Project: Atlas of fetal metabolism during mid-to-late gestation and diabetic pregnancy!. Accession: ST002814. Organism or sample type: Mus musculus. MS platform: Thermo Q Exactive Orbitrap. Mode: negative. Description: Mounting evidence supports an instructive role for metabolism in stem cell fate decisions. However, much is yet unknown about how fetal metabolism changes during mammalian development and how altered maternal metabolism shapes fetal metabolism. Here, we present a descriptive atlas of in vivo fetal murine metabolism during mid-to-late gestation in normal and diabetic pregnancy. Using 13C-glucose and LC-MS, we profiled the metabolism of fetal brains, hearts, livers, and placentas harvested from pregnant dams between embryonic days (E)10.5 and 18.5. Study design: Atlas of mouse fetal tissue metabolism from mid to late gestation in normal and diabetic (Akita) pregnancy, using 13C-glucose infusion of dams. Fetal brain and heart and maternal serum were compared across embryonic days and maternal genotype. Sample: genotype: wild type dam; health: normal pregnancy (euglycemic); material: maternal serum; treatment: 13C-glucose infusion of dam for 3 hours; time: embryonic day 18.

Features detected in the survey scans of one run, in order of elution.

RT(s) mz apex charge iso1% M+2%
23 169.086 1.4e4 - - -
29 182.981 2.3e4 - - -
36 183.027 8.7e4 - - -
36 166.064 1.5e4 - - -
43 183.030 9.2e4 - - -
43 185.028 3.1e4 - - -
43 166.111 2.5e4 - - -
47 182.987 8.3e4 - - -
47 166.029 3.2e4 - - -
47 184.892 2.9e4 - - -
47 165.997 2.3e4 - - -
50 167.052 2.0e4 - - -
53 182.956 1.0e5 - - -
57 100.984 3.2e5 - - -
57 182.937 9.5e4 - - -
60 184.989 3.3e4 - - -
60 166.077 3.0e4 - - -
60 169.086 1.5e4 - - -
64 165.995 2.4e4 - - -
67 100.984 3.1e5 - - -
67 184.934 3.1e4 - - -
67 166.031 2.7e4 - - -
67 106.039 1.3e4 - - -
70 182.987 8.6e4 - - -
70 182.944 2.6e4 - - -
70 173.956 2.0e4 - - -
70 343.062 2.0e4 - - -
74 79.955 2.8e4 - - -
74 232.923 2.1e4 - - -
89 846.583 5.5e5 - - -
89 283.139 4.6e5 - - -
89 485.359 4.2e5 - - -
89 339.325 4.0e5 - - -
89 310.310 3.5e5 - - -
89 77.478 3.5e5 - - -
92 279.110 5.3e5 - - -
92 281.124 4.7e5 - - -
92 265.147 4.4e5 - - -
92 281.294 4.2e5 - - -
92 295.263 4.0e5 - - -
92 546.947 3.6e5 - - -
92 121.572 3.3e5 - - -
92 70.816 3.1e5 - - -
92 136.821 2.8e5 - - -
95 511.471 5.3e5 - - -
95 395.388 4.8e5 - - -
95 227.151 4.5e5 - - -
95 331.263 4.4e5 - - -
95 428.206 3.7e5 - - -
95 483.261 3.3e5 - - -
95 70.312 2.6e5 - - -
95 96.285 2.5e5 - - -
97 412.175 5.4e5 - - -
97 299.258 5.3e5 - - -
97 870.582 5.1e5 - - -
97 281.138 4.3e5 - - -
97 297.279 4.0e5 - - -
97 403.188 3.8e5 - - -
97 344.152 3.7e5 - - -
97 547.618 3.3e5 - - -
97 235.169 3.0e5 - - -
97 463.163 2.9e5 - - -
100 195.138 5.4e5 - - -
100 278.198 5.0e5 - - -
100 341.279 5.0e5 - - -
100 270.206 4.8e5 - - -
100 183.137 4.6e5 - - -
100 278.300 4.3e5 - - -
100 301.201 4.1e5 - - -
100 399.143 2.8e5 - - -
100 223.133 2.4e5 - - -
103 280.289 5.6e5 - - -
103 313.237 4.8e5 - - -
103 255.178 4.7e5 - - -
103 500.275 4.5e5 - - -
103 270.170 4.4e5 - - -
103 91.242 4.1e5 - - -
103 287.185 3.9e5 - - -
103 239.128 3.9e5 - - -
103 115.038 3.8e5 - - -
103 227.156 3.8e5 - - -
103 85.028 3.2e5 - - -
103 163.122 2.5e5 - - -
103 324.217 2.5e5 - - -
106 169.122 5.0e5 - - -
106 255.159 4.7e5 - - -
106 227.247 4.4e5 - - -
106 210.149 3.1e5 - - -
106 183.101 3.0e5 - - -
106 295.153 2.4e5 - - -
106 201.021 2.4e5 - - -
106 287.221 2.1e5 - - -
106 197.117 1.9e5 - - -
106 249.149 1.7e5 - - -
109 433.149 5.3e5 - - -
109 200.128 5.1e5 - - -
109 155.070 4.9e5 - - -
109 311.221 4.9e5 - - -
109 280.302 4.7e5 - - -
109 349.237 4.5e5 - - -
109 198.112 4.4e5 - - -
109 185.117 4.3e5 - - -
109 184.133 4.2e5 - - -
109 363.216 3.8e5 - - -
109 244.154 2.7e5 - - -
109 113.059 2.6e5 - - -
109 151.038 2.5e5 - - -
109 309.206 2.5e5 - - -
109 512.266 2.2e5 - - -
109 229.016 2.1e5 - - -
109 435.250 1.9e5 - - -
111 99.044 4.8e5 - - -
111 242.175 4.3e5 - - -
111 199.035 3.1e5 - - -
111 554.307 2.9e5 - - -
111 255.206 2.7e5 - - -
111 225.112 2.7e5 - - -
111 227.127 2.5e5 - - -
111 150.947 2.0e5 - - -
111 198.149 2.0e5 - - -
111 285.133 1.5e5 - - -
114 331.190 5.4e5 - - -
114 145.122 3.8e5 - - -
114 391.284 3.6e5 - - -
114 229.143 2.6e5 - - -
114 445.112 2.3e5 - - -
114 173.117 2.2e5 - - -
114 847.488 1.8e5 - - -
114 198.932 1.7e5 - - -
114 239.139 1.7e5 - - -
114 189.112 1.4e5 - - -
114 156.101 1.3e5 - - -
117 311.076 5.0e5 - - -
117 378.240 4.8e5 - - -
117 127.075 4.7e5 - - -
117 157.085 4.1e5 - - -
117 281.175 3.7e5 - - -
117 391.211 3.4e5 - - -
117 211.096 3.3e5 - - -
117 169.085 2.6e5 - - -
117 145.085 2.5e5 - - -
117 485.570 2.4e5 - - -
117 214.143 2.3e5 - - -
117 164.976 2.2e5 - - -
117 199.096 2.2e5 - - -
117 201.112 1.9e5 - - -
117 154.086 1.9e5 - - -
117 187.096 1.8e5 - - -
117 238.127 1.6e5 - - -
117 79.955 1.4e5 - - -
117 271.154 1.2e5 - - -
120 170.081 5.1e5 - - -
120 283.118 4.3e5 - - -
120 202.107 3.8e5 - - -
120 243.159 3.7e5 - - -
120 242.139 3.0e5 - - -
120 267.159 2.8e5 - - -
120 267.123 2.4e5 - - -
120 183.048 2.0e5 - - -
123 215.000 4.2e5 - - -
123 182.897 1.0e5 - - -
123 135.002 7.9e4 - - -
125 203.000 4.2e5 - - -
125 144.044 1.7e5 - - -
125 113.023 1.2e5 - - -
125 821.566 7.0e4 - - -
125 164.034 6.2e4 - - -
128 190.053 4.4e5 - - -
128 156.065 3.8e5 - - -
128 249.087 2.5e5 1 16 -
128 137.023 2.2e5 - - -
128 171.010 1.6e5 - - -
128 93.033 1.6e5 - - -
128 188.091 1.4e5 - - -
128 173.989 1.0e5 - - -
128 144.101 6.7e4 - - -
131 165.054 2.0e5 - - -
131 280.310 1.9e5 - - -
131 206.021 1.6e5 - - -
131 242.006 1.4e5 - - -
131 103.075 1.1e5 - - -
131 214.987 1.1e5 - - -
131 161.117 9.5e4 - - -
131 116.958 5.5e4 - - -
134 91.020 4.0e5 - - -
134 171.112 1.1e5 - - -
134 243.022 8.8e4 - - -
134 148.980 7.0e4 - - -
134 175.096 5.0e4 - - -
134 184.932 3.9e4 - - -
137 139.005 5.6e4 - - -
137 217.070 4.0e4 - - -
140 173.985 2.9e5 - - -
140 188.034 1.3e5 - - -
140 206.138 1.2e5 - - -
140 240.032 5.2e4 - - -
140 184.986 4.1e4 - - -
140 231.086 3.8e4 - - -
140 182.973 3.5e4 - - -
140 249.148 3.4e4 - - -
140 241.107 3.3e4 - - -
143 245.092 4.8e5 1 14 -
143 187.115 2.3e5 - - -
143 182.971 1.0e5 - - -
143 98.023 7.2e4 - - -
143 417.117 7.0e4 - - -
143 184.966 6.5e4 - - -
143 116.070 6.5e4 - - -
143 672.400 5.7e4 - - -
143 193.107 2.8e4 - - -
146 121.028 4.7e5 1 10 -
146 415.080 7.7e4 - - -
146 247.027 4.0e4 - - -
146 273.029 2.8e4 - - -
149 241.082 4.5e5 1 12 -
149 133.085 3.8e5 - - -
149 727.370 1.6e5 1 46 -
149 105.988 9.6e4 - - -
149 99.007 6.8e4 - - -
149 127.050 5.2e4 - - -
149 186.084 2.5e4 - - -
153 277.059 1.0e5 - - -
153 420.139 5.4e4 - - -
153 109.028 4.7e4 - - -
153 279.056 3.2e4 - - -
153 285.072 3.2e4 - - -
156 121.039 4.7e5 - - -
156 217.016 1.9e5 - - -
156 98.954 1.1e5 - - -
156 138.018 1.1e5 - - -
156 304.077 9.3e4 - - -
156 337.037 6.2e4 - - -
156 242.012 5.1e4 - - -
156 192.980 3.6e4 - - -
156 184.951 2.9e4 - - -
156 411.187 2.5e4 - - -
156 111.044 1.9e4 - - -
158 182.954 8.9e4 - - -
158 186.076 5.9e4 - - -
158 280.208 3.6e4 - - -
158 174.021 3.3e4 - - -
161 182.934 8.6e4 - - -
161 138.054 4.0e4 - - -
161 329.099 2.8e4 - - -
161 125.023 2.6e4 - - -
161 277.107 2.4e4 - - -
161 160.042 2.3e4 - - -
165 144.065 2.3e5 1 10 -
165 242.982 2.2e5 - - -
165 176.037 2.2e5 - - -
165 146.026 1.2e5 - - -
165 182.991 1.1e5 - - -
165 208.094 5.9e4 - - -
165 121.075 4.7e4 - - -
165 184.989 3.3e4 - - -
165 220.064 2.5e4 - - -
165 508.169 2.4e4 - - -
165 186.140 2.1e4 - - -
168 367.080 2.0e5 1 15 -
168 263.058 1.8e5 - - -
168 361.044 1.5e5 - - -
168 133.049 1.0e5 - - -
168 295.081 6.1e4 - - -
168 199.017 3.8e4 - - -
168 174.054 3.4e4 - - -
168 161.080 2.8e4 - - -
168 195.041 1.8e4 - - -
168 125.096 1.8e4 - - -
171 231.076 1.7e5 1 17 -
171 113.034 8.8e4 - - -
171 144.011 6.4e4 - - -
171 96.958 6.0e4 - - -
171 224.031 4.3e4 - - -
171 413.137 2.8e4 - - -
171 336.078 2.5e4 - - -
171 397.199 2.0e4 - - -
171 164.982 2.0e4 - - -
171 204.912 1.8e4 - - -
171 126.054 1.7e4 - - -
174 85.028 2.7e5 - - -
174 188.001 2.4e5 - - -
174 298.955 4.9e4 - - -
174 194.044 4.8e4 - - -
174 188.938 3.7e4 - - -
174 168.029 3.2e4 - - -
174 229.118 3.0e4 - - -
174 377.140 2.9e4 - - -
174 124.975 2.4e4 - - -
174 204.980 2.1e4 - - -
174 232.118 1.8e4 - - -
177 199.060 1.8e5 - - -
177 155.070 1.5e5 - - -
177 119.070 1.4e5 - - -
177 177.021 1.2e5 - - -
177 186.055 1.2e5 - - -
177 154.062 8.8e4 - - -
177 122.966 6.9e4 - - -
177 211.036 6.6e4 - - -
177 100.021 4.4e4 - - -
177 169.016 4.4e4 - - -
177 459.092 4.1e4 - - -
177 284.088 3.5e4 - - -
177 246.007 3.3e4 - - -
177 255.087 2.5e4 - - -
177 161.007 2.3e4 - - -
177 290.028 2.1e4 - - -
177 191.081 2.0e4 - - -
177 438.153 1.7e4 - - -
177 277.118 1.7e4 - - -
177 312.010 1.6e4 - - -
177 353.195 1.6e4 - - -
177 238.020 1.4e4 - - -
180 227.066 2.5e5 1 11 -
180 353.064 1.7e5 1 15 -
180 290.062 5.7e4 - - -
180 151.015 4.8e4 - - -
180 713.355 4.4e4 1 41 -
180 263.044 3.7e4 - - -
180 166.956 2.4e4 - - -
180 430.124 2.4e4 - - -
180 140.977 2.1e4 - - -
180 265.040 1.8e4 - - -
180 160.948 1.6e4 - - -
180 248.113 1.5e4 - - -
183 137.034 5.7e4 - - -
183 112.022 5.7e4 - - -
183 182.929 3.9e4 - - -
183 153.031 3.6e4 - - -
183 249.048 3.5e4 - - -
183 152.045 3.3e4 - - -
183 116.927 3.0e4 - - -
183 370.124 2.0e4 - - -
183 397.171 1.8e4 - - -
183 230.985 1.4e4 - - -
183 465.197 1.3e4 - - -
187 133.990 3.9e5 - - -
187 445.076 1.3e5 1 17 32
187 233.011 8.0e4 - - -
187 197.962 4.6e4 - - -
187 203.989 2.6e4 - - -
187 362.065 2.3e4 - - -
187 145.013 1.9e4 - - -
187 135.986 1.7e4 - - -
187 181.085 1.6e4 - - -
187 156.942 1.6e4 - - -
190 222.076 2.6e5 - - -
190 203.001 8.8e4 - - -
190 227.996 8.6e4 - - -
190 190.049 6.3e4 - - -
190 172.060 3.7e4 - - -
190 204.075 3.5e4 - - -
190 182.979 3.3e4 - - -
190 203.996 3.2e4 - - -
190 204.099 2.9e4 - - -
190 204.073 2.1e4 - - -
190 311.048 1.9e4 - - -
190 158.044 1.7e4 - - -
190 142.065 1.4e4 - - -
190 200.091 1.4e4 - - -
193 226.047 1.2e5 1 12 -
193 415.153 7.8e4 - - -
193 432.139 6.6e4 - - -
193 158.059 4.0e4 - - -
193 252.086 3.4e4 - - -
193 266.040 3.0e4 - - -
193 238.984 2.2e4 - - -
193 404.026 2.0e4 - - -
193 428.090 1.9e4 - - -
193 242.021 1.7e4 - - -
193 320.894 1.6e4 - - -
196 390.967 1.0e5 - - -
196 378.030 5.5e4 - - -
196 136.990 5.0e4 - - -
196 135.943 4.2e4 - - -
196 220.935 3.3e4 - - -
196 167.045 3.2e4 - - -
196 186.039 2.9e4 - - -
196 116.049 1.6e4 - - -
196 114.018 1.6e4 - - -
200 184.966 5.6e4 - - -
200 392.964 4.0e4 - - -
200 151.005 3.4e4 - - -
200 223.079 3.2e4 - - -
200 133.051 3.0e4 - - -
200 204.095 2.8e4 - - -
200 269.078 2.7e4 - - -
200 129.999 1.9e4 - - -
200 215.066 1.6e4 - - -
200 163.070 1.6e4 - - -
200 100.039 1.6e4 - - -
203 107.049 6.4e4 - - -
203 215.102 5.5e4 - - -
203 298.912 4.6e4 - - -
203 138.986 1.9e4 - - -
203 411.088 1.5e4 - - -
206 440.075 1.8e5 1 22 -
206 132.011 1.7e5 - - -
206 259.013 1.1e5 - - -
206 103.002 3.6e4 - - -
206 263.038 3.1e4 - - -
